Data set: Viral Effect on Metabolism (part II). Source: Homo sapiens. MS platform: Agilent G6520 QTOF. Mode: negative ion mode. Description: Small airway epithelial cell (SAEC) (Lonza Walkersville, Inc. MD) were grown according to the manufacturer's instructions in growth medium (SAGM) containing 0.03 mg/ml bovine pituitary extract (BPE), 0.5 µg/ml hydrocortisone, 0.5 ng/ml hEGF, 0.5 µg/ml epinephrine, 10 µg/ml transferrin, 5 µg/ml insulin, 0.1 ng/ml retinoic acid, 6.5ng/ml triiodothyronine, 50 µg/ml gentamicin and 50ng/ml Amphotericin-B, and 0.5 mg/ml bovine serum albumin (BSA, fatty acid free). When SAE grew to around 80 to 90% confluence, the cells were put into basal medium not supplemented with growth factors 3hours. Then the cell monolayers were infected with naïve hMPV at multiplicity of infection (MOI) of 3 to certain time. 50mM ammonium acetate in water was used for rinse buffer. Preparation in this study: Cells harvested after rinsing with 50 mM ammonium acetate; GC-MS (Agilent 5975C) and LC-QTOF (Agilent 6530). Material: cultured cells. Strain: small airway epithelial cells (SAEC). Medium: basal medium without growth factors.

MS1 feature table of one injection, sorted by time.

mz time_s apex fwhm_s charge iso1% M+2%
178.985 1631 1.6e3 60 - - -
492.324 1631 1.3e3 8 - - -
967.531 1631 1.3e3 11 - - -
444.248 1631 1.1e3 10 - - -
941.514 1631 1.1e3 9 - - -
286.049 1632 2.3e3 103 - - -
471.268 1632 1.8e3 16 - - -
287.220 1632 1.2e3 9 - - -
194.059 1632 1.1e3 13 - - -
286.101 1633 1.7e3 17 - - -
624.403 1633 1.6e3 9 - - -
490.296 1633 1.5e3 7 - - -
352.093 1634 1.1e3 29 - - -
377.189 1634 1.1e3 26 - - -
345.086 1635 2.2e3 12 - - -
255.023 1635 1.8e3 57 - - -
263.106 1635 1.6e3 28 - - -
361.190 1635 1.5e3 200 - - -
420.262 1636 1.4e3 11 - - -
134.974 1636 1.2e3 109 - - -
464.291 1636 1.2e3 35 - - -
351.094 1637 3.0e3 221 - - -
180.994 1637 2.2e3 55 - - -
621.355 1637 1.3e3 47 - - -
431.272 1637 1.2e3 6 - - -
205.054 1638 2.9e3 224 - - -
514.293 1638 1.1e3 13 - - -
253.219 1639 1.6e3 8 - - -
116.073 1639 1.2e3 71 - - -
268.155 1639 1.2e3 134 - - -
277.057 1639 1.1e3 8 - - -
369.102 1640 1.6e3 158 - - -
446.271 1640 1.5e3 40 - - -
474.276 1640 1.3e3 8 - - -
415.267 1641 1.4e3 7 - - -
397.142 1641 1.2e3 17 - - -
624.397 1642 1.4e3 12 - - -
471.271 1642 1.1e3 16 - - -
345.088 1644 2.1e3 48 - - -
306.078 1644 1.1e3 19 - - -
365.233 1645 2.1e3 45 - - -
325.185 1646 2.0e3 13 - - -
867.002 1646 1.5e3 10 - - -
691.973 1646 1.5e3 6 - - -
269.247 1646 1.5e3 30 - - -
341.028 1646 1.4e3 32 - - -
383.120 1647 1.6e3 32 - - -
337.234 1647 1.5e3 88 - - -
420.256 1647 1.4e3 16 - - -
119.138 1647 1.1e3 29 - - -
515.280 1648 1.1e3 18 - - -
388.131 1649 1.1e3 12 - - -
475.299 1650 2.3e3 13 - - -
293.177 1650 1.7e3 86 - - -
237.091 1650 1.4e3 15 - - -
423.091 1650 1.1e3 16 - - -
194.058 1650 1.1e3 15 - - -
262.075 1651 2.2e3 204 - - -
345.085 1651 1.9e3 9 - - -
263.103 1651 1.5e3 30 - - -
392.237 1651 1.2e3 7 - - -
397.138 1651 1.1e3 37 - - -
173.078 1651 1.1e3 86 - - -
583.345 1652 1.8e3 48 - - -
286.103 1652 1.7e3 6 - - -
145.034 1653 1.2e3 30 - - -
254.141 1653 1.1e3 50 - - -
132.997 1654 2.4e3 222 - - -
489.289 1654 1.9e3 28 - - -
171.103 1654 1.4e3 113 - - -
352.089 1654 1.1e3 10 - - -
419.263 1655 1.3e3 17 - - -
195.035 1656 1.7e3 102 - - -
261.127 1656 1.6e3 82 - - -
157.032 1656 1.1e3 104 - - -
460.307 1657 1.2e3 9 - - -
214.916 1657 1.1e3 24 - - -
477.317 1658 1.2e3 15 - - -
341.032 1659 1.4e3 6 - - -
326.022 1660 1.1e3 49 - - -
297.029 1661 1.2e3 13 - - -
624.405 1661 1.2e3 14 - - -
377.188 1661 1.1e3 17 - - -
263.041 1662 2.0e3 34 - - -
463.291 1663 2.0e3 65 - - -
248.050 1663 1.4e3 10 - - -
462.279 1663 1.1e3 14 - - -
276.050 1664 1.3e3 90 - - -
234.051 1664 1.1e3 22 - - -
361.187 1665 1.3e3 14 - - -
443.092 1665 1.1e3 50 - - -
406.246 1666 1.1e3 37 - - -
248.054 1667 1.3e3 11 - - -
277.056 1667 1.2e3 27 - - -
191.021 1668 2.3e3 150 - - -
286.100 1668 1.7e3 31 - - -
255.025 1668 1.6e3 40 - - -
276.221 1670 1.1e3 12 - - -
474.276 1670 1.1e3 19 - - -
448.265 1671 2.0e3 167 - - -
263.043 1672 2.3e3 18 - - -
352.091 1673 1.3e3 17 - - -
419.257 1673 1.2e3 19 - - -
261.058 1674 1.7e3 65 - - -
460.304 1674 1.5e3 7 - - -
166.024 1674 1.4e3 28 - - -
624.397 1675 1.1e3 18 - - -
345.088 1676 2.2e3 96 - - -
334.144 1677 1.6e3 141 - - -
489.297 1677 1.4e3 12 - - -
347.211 1678 1.5e3 54 - - -
194.058 1678 1.1e3 30 - - -
263.104 1679 1.3e3 6 - - -
388.134 1679 1.1e3 45 - - -
316.062 1680 1.1e3 59 - - -
318.149 1682 1.8e3 159 - - -
446.272 1682 1.3e3 55 - - -
460.299 1682 1.3e3 38 - - -
420.256 1682 1.1e3 11 - - -
372.109 1682 1.1e3 13 - - -
261.125 1683 1.2e3 13 - - -
489.303 1684 1.3e3 5 - - -
445.279 1684 1.1e3 55 - - -
377.194 1684 1.1e3 11 - - -
255.027 1685 1.5e3 8 - - -
210.971 1685 1.2e3 22 - - -
119.138 1690 1.1e3 64 - - -
194.058 1691 1.1e3 19 - - -
365.109 1692 2.6e3 193 - - -
263.040 1692 2.4e3 16 - - -
473.282 1693 2.0e3 17 - - -
176.929 1693 1.1e3 15 - - -
608.378 1694 1.3e3 8 - - -
255.026 1695 1.7e3 30 - - -
215.037 1695 1.5e3 34 - - -
366.052 1695 1.2e3 108 - - -
286.100 1696 1.6e3 16 - - -
365.234 1696 1.4e3 8 - - -
132.013 1696 1.3e3 57 - - -
474.286 1696 1.1e3 12 - - -
263.100 1698 1.3e3 16 - - -
236.177 1698 1.1e3 7 - - -
565.321 1698 1.1e3 13 - - -
461.290 1699 2.0e3 127 - - -
391.243 1699 1.5e3 30 - - -
225.078 1700 2.0e3 103 - - -
344.995 1701 1.9e3 27 - - -
194.979 1702 1.1e3 6 - - -
248.051 1703 1.5e3 5 - - -
418.254 1703 1.4e3 32 - - -
487.283 1703 1.1e3 43 - - -
347.214 1704 1.5e3 7 - - -
352.037 1705 2.1e3 132 - - -
365.238 1705 1.3e3 9 - - -
194.985 1705 1.2e3 32 - - -
263.041 1707 2.4e3 25 - - -
448.269 1708 1.7e3 11 - - -
356.995 1708 1.4e3 155 - - -
248.047 1708 1.3e3 10 - - -
474.281 1708 1.1e3 26 - - -
316.063 1709 1.3e3 71 - - -
583.337 1709 1.1e3 19 - - -
210.923 1710 1.7e3 51 - - -
383.120 1710 1.4e3 92 - - -
372.111 1710 1.3e3 34 - - -
489.297 1710 1.2e3 6 - - -
397.136 1710 1.1e3 22 - - -
352.091 1711 1.3e3 66 - - -
263.100 1712 1.4e3 10 - - -
423.094 1712 1.2e3 50 - - -
254.024 1713 1.3e3 23 - - -
402.995 1713 1.1e3 66 - - -
286.912 1715 1.9e3 148 - - -
420.253 1715 1.2e3 14 - - -
194.058 1716 1.2e3 25 - - -
288.908 1716 1.1e3 8 - - -
261.126 1719 1.6e3 109 - - -
383.123 1719 1.4e3 12 - - -
391.238 1721 1.3e3 18 - - -
263.103 1721 1.2e3 6 - - -
275.106 1722 3.0e3 225 - - -
145.034 1723 1.2e3 27 - - -
608.383 1725 1.4e3 48 - - -
583.343 1725 1.1e3 45 - - -
327.018 1726 1.8e3 10 - - -
286.047 1726 1.6e3 75 - - -
377.194 1727 1.1e3 11 - - -
339.034 1728 3.4e3 198 1 24 -
253.217 1729 1.9e3 140 - - -
435.279 1729 1.7e3 36 - - -
418.247 1730 1.3e3 5 - - -
291.102 1731 2.1e3 26 - - -
609.355 1731 1.5e3 68 - - -
463.290 1731 1.5e3 89 - - -
288.910 1731 1.1e3 42 - - -
462.284 1732 1.1e3 10 - - -
417.263 1732 1.1e3 26 - - -
248.048 1733 1.6e3 12 - - -
255.029 1734 1.6e3 11 - - -
327.016 1735 2.4e3 194 - - -
391.243 1735 1.4e3 9 - - -
287.101 1735 1.1e3 26 - - -
210.921 1736 1.6e3 9 - - -
194.056 1737 1.2e3 22 - - -
134.974 1739 1.1e3 72 - - -
310.902 1740 1.1e3 91 - - -
180.993 1742 2.7e3 169 - - -
294.983 1743 1.1e3 105 - - -
307.012 1744 2.2e3 173 - - -
263.045 1744 1.9e3 7 - - -
435.281 1745 1.3e3 8 - - -
263.100 1745 1.3e3 31 - - -
582.370 1746 1.3e3 41 - - -
391.241 1748 1.3e3 44 - - -
263.040 1749 2.6e3 22 - - -
255.025 1749 1.9e3 38 - - -
293.177 1749 1.7e3 93 - - -
476.322 1749 1.1e3 44 - - -
237.091 1752 1.6e3 141 - - -
286.047 1752 1.5e3 79 - - -
248.049 1753 1.6e3 12 - - -
418.250 1753 1.4e3 77 - - -
178.046 1753 1.1e3 105 - - -
417.268 1754 1.2e3 20 - - -
694.955 1755 2.0e3 198 - - -
196.998 1755 1.8e3 7 - - -
277.054 1755 1.1e3 28 - - -
195.039 1756 1.3e3 7 - - -
287.045 1756 1.1e3 47 - - -
115.076 1757 1.5e3 120 - - -
233.924 1757 1.3e3 66 - - -
269.248 1757 1.2e3 20 - - -
494.972 1758 1.4e3 16 - - -
391.238 1759 1.2e3 6 - - -
489.294 1759 1.1e3 44 - - -
397.136 1761 1.3e3 53 - - -
297.030 1761 1.1e3 22 - - -
61.989 1763 2.7e3 205 - - -
591.335 1763 1.5e3 29 - - -
304.172 1763 1.1e3 13 - - -
352.856 1763 1.1e3 51 - - -
592.331 1764 1.2e3 101 - - -
157.123 1765 3.4e3 213 - - -
220.065 1765 1.9e3 60 - - -
325.183 1765 1.5e3 108 - - -
326.021 1765 1.1e3 58 - - -
423.091 1766 1.1e3 13 - - -
211.065 1767 2.1e3 184 - - -
344.993 1767 2.0e3 80 - - -
261.056 1767 1.6e3 6 - - -
435.275 1767 1.4e3 13 - - -
143.108 1768 2.4e3 136 - - -
291.103 1768 1.9e3 36 - - -
248.051 1768 1.7e3 25 - - -
489.302 1768 1.1e3 18 - - -
234.049 1770 1.5e3 104 - - -
365.250 1771 1.5e3 23 - - -
341.029 1772 1.9e3 146 - - -
194.983 1772 1.1e3 20 - - -
210.924 1773 1.6e3 15 - - -
276.049 1773 1.4e3 88 - - -
210.921 1775 1.7e3 14 - - -
183.007 1775 1.3e3 99 - - -
344.989 1777 1.9e3 8 - - -
336.898 1777 1.3e3 48 - - -
194.057 1777 1.3e3 33 - - -
196.995 1778 1.9e3 44 - - -
263.042 1779 2.4e3 31 - - -
291.103 1779 1.9e3 25 - - -
122.968 1779 1.7e3 94 - - -
225.079 1780 2.6e3 78 - - -
608.381 1780 1.2e3 68 - - -
255.025 1781 2.0e3 48 - - -
475.298 1781 1.4e3 25 - - -
418.253 1781 1.2e3 9 - - -
383.116 1782 1.1e3 8 - - -
269.246 1783 1.3e3 35 - - -
473.283 1784 1.4e3 15 - - -
248.054 1784 1.4e3 5 - - -
446.277 1784 1.1e3 28 - - -
263.044 1785 2.4e3 7 - - -
334.144 1785 1.4e3 87 - - -
263.103 1786 1.4e3 58 - - -
119.137 1786 1.2e3 9 - - -
268.155 1787 1.1e3 45 - - -
347.012 1787 1.1e3 86 - - -
444.972 1788 2.0e3 129 - - -
369.099 1788 1.4e3 50 - - -
199.170 1789 1.6e3 198 - - -
423.096 1789 1.2e3 117 - - -
248.049 1790 1.8e3 18 - - -
269.044 1790 1.2e3 71 - - -
435.275 1790 1.2e3 24 - - -
377.188 1790 1.1e3 12 - - -
318.149 1793 1.5e3 72 - - -
591.333 1793 1.2e3 16 - - -
432.264 1794 2.2e3 29 - - -
473.286 1794 1.6e3 38 - - -
480.969 1794 1.5e3 122 - - -
391.238 1794 1.3e3 36 - - -
254.021 1794 1.3e3 27 - - -
194.985 1794 1.3e3 35 - - -
309.003 1795 1.1e3 14 - - -
274.054 1796 3.4e3 193 - - -
337.237 1796 1.5e3 6 - - -
388.135 1796 1.1e3 31 - - -
366.052 1797 1.2e3 53 - - -
266.151 1797 1.1e3 61 - - -
417.264 1798 1.1e3 39 - - -
356.996 1798 1.1e3 40 - - -
171.139 1799 3.0e3 218 - - -
263.040 1800 2.7e3 34 - - -
186.977 1800 1.5e3 13 - - -
345.088 1801 2.0e3 78 - - -
215.036 1801 1.9e3 141 - - -
195.039 1801 1.2e3 11 - - -
337.234 1802 1.8e3 27 - - -
544.965 1802 1.5e3 142 - - -
286.102 1803 2.4e3 120 - - -
609.351 1803 1.1e3 7 - - -
186.975 1805 1.6e3 23 - - -
361.191 1806 1.1e3 17 - - -
744.953 1807 2.0e3 89 - - -
341.030 1809 1.8e3 24 - - -
156.952 1810 1.5e3 14 - - -
271.082 1811 3.1e3 211 - - -
291.103 1811 1.8e3 9 - - -
404.232 1811 1.1e3 22 - - -
271.027 1812 2.3e3 28 - - -
138.941 1812 1.7e3 29 - - -
383.120 1812 1.5e3 22 - - -
269.246 1812 1.3e3 27 - - -
312.987 1813 2.3e3 8 - - -
183.007 1813 1.1e3 10 - - -
253.217 1814 2.3e3 78 1 20 -
352.037 1814 1.9e3 46 - - -
397.135 1815 1.1e3 50 - - -
237.090 1816 1.2e3 13 - - -
261.058 1817 2.1e3 124 - - -
254.025 1818 1.2e3 10 - - -
135.971 1818 1.1e3 29 - - -
130.994 1819 2.2e3 202 - - -
390.251 1819 1.5e3 19 - - -
969.001 1819 1.2e3 99 - - -
112.986 1819 1.1e3 37 - - -
435.269 1819 1.1e3 10 - - -
352.036 1820 2.1e3 5 - - -
262.089 1823 2.0e3 5 - - -
414.271 1823 1.8e3 5 - - -
155.957 1823 1.8e3 5 - - -
261.070 1823 1.4e3 5 - - -
116.080 1823 1.2e3 5 - - -
205.065 1824 2.4e3 5 - - -
235.194 1824 2.2e3 5 - - -
744.983 1824 1.6e3 4 - - -
220.078 1824 1.6e3 5 - - -
494.992 1824 1.5e3 4 - - -
287.116 1824 1.1e3 5 - - -
59.020 1825 3.5e3 4 - - -
339.051 1825 3.1e3 4 - - -
274.068 1825 2.8e3 5 - - -
275.119 1825 2.6e3 5 - - -
194.950 1825 2.4e3 4 - - -
171.148 1825 2.3e3 4 - - -
131.001 1825 2.2e3 4 - - -
61.994 1825 2.2e3 4 - - -
208.946 1825 2.1e3 5 - - -
122.976 1825 1.9e3 5 - - -
318.162 1825 1.8e3 5 - - -
255.039 1825 1.7e3 5 - - -
432.283 1825 1.7e3 4 - - -
138.949 1825 1.6e3 4 - - -
194.067 1825 1.3e3 5 - - -
195.049 1825 1.1e3 5 - - -
271.097 1826 3.1e3 5 - - -
225.091 1826 2.4e3 5 - - -
607.409 1826 2.0e3 4 - - -
143.116 1826 1.6e3 4 - - -
156.960 1826 1.5e3 4 - - -
210.934 1826 1.4e3 5 - - -
480.994 1826 1.3e3 4 - - -
132.945 1826 1.2e3 5 - - -
311.169 1829 3.7e3 4 - - -
325.183 1829 3.6e3 5 - - -
269.248 1829 2.3e3 8 - - -
293.177 1829 1.7e3 75 - - -
156.951 1829 1.4e3 11 - - -
257.237 1829 1.4e3 9 - - -
228.205 1829 1.3e3 8 - - -
285.264 1829 1.1e3 31 - - -
807.991 1829 1.1e3 4 - - -
195.036 1830 1.5e3 12 - - -
237.091 1830 1.3e3 31 - - -
404.231 1830 1.1e3 36 - - -
165.021 1832 3.0e3 99 - - -
202.053 1832 2.1e3 7 - - -
275.219 1832 1.2e3 41 - - -
609.358 1832 1.1e3 47 - - -
234.047 1833 1.3e3 9 - - -
755.456 1833 1.2e3 208 - - -
